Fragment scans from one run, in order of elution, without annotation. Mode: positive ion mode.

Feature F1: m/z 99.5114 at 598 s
74.937;16
78.998;17
79.997;8
87.001;18
88.004;86
88.024;6
89.001;42
90.946;6
91.007;13
96.008;11
97.009;100
98.006;40

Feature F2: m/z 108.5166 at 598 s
74.934;15
86.002;11
87.004;92
89.011;7
95.115;25
96.011;24
98.013;100
98.939;6
98.973;4
99.912;13
100.925;13
105.010;27
107.016;8

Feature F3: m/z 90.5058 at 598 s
77.993;18
78.999;19
79.016;100
80.928;12
81.000;17
86.030;19
87.004;62
88.004;37
88.021;83
89.002;34

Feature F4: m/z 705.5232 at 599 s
101.093;49
115.110;83
117.091;91
157.118;48
173.153;100
175.132;82
176.130;41
231.201;49
233.172;68
252.956;28
261.211;32
316.183;34
457.312;32
613.611;29

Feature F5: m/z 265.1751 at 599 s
83.009;33
137.095;34
139.109;30
162.062;30
166.109;33
169.146;29
173.091;33
187.104;35
201.998;28
205.129;48
207.122;100
240.891;34
243.903;36
246.134;33

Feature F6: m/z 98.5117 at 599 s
74.937;4
77.998;9
78.999;4
86.004;8
87.003;100
88.004;13
88.022;9
90.007;7
90.946;6
96.009;48
97.009;27

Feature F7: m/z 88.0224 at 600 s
78.002;27
86.007;100

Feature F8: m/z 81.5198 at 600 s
78.964;7
78.994;9
79.016;100
79.072;7
80.010;12

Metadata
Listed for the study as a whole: Homo sapiens, environmental samples
MS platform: maXis
Preparation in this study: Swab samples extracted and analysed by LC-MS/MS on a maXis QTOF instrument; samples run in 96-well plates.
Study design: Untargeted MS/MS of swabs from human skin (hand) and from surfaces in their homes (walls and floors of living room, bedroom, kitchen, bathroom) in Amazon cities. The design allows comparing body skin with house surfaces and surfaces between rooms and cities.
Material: house floor surface
Dataset: Amazon skin and environmental samples
Keywords: Amazon, skin, environment
